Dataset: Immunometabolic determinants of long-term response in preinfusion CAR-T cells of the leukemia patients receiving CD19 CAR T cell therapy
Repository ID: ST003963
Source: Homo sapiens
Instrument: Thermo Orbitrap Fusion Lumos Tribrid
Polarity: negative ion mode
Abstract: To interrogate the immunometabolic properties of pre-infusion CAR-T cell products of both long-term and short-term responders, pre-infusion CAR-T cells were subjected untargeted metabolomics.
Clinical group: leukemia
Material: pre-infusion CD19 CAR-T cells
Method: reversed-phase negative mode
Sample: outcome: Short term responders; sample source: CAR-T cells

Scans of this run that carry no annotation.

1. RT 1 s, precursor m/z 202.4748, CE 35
MZ abundance
75.620 28
82.849 28
83.137 26
90.810 26
97.361 29
99.784 30
106.492 28
146.340 34
149.912 27
178.293 100

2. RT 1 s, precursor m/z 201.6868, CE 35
MZ abundance
64.287 22
70.865 22
149.611 40
149.617 68
149.624 100
149.631 81
149.638 66
149.644 48
178.292 51
191.824 21

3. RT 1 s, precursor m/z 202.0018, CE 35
MZ abundance
77.331 30
104.589 29
113.621 32
118.237 28
127.994 30
133.255 28
141.472 39
152.924 32
153.881 31
178.291 100

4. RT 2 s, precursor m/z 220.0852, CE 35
MZ abundance
63.242 22
149.597 24
149.610 46
149.616 60
149.623 89
149.630 100
149.636 70
149.643 43
149.649 28
178.293 36

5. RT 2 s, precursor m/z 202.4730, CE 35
MZ abundance
86.954 23
99.937 100
113.952 16
114.948 66
116.916 16
127.932 55
157.942 17
157.954 33
158.938 19
161.925 17

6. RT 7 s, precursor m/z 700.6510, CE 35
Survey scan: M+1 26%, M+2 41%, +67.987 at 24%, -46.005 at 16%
MZ abundance
102.949 87
146.939 100
174.879 7
190.930 38
218.869 6
308.811 14
352.801 7
364.801 9
408.791 16
498.730 7

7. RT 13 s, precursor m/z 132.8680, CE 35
MZ abundance
87.008 5
99.925 3
99.993 2
100.933 11
115.920 17
130.102 2
132.867 100

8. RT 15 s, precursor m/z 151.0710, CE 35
MZ abundance
81.994 2
82.030 2
86.051 34
88.067 100
88.988 3
106.077 99
107.050 4
118.050 2
123.045 4
151.070 36

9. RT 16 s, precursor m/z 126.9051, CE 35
MZ abundance
55.019 3
60.906 1
77.910 1
83.013 2
83.050 3
126.905 100

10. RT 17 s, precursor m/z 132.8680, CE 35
MZ abundance
54.893 2
87.009 4
99.925 7
100.933 20
115.920 27
132.867 100

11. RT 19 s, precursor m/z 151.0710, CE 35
MZ abundance
54.018 2
86.051 35
88.067 100
106.077 92
107.050 5
123.045 4
133.060 5
151.070 36

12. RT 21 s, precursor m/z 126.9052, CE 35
MZ abundance
55.019 3
65.942 1
71.014 1
82.946 1
83.050 3
84.009 1
94.862 1
98.099 1
126.905 100
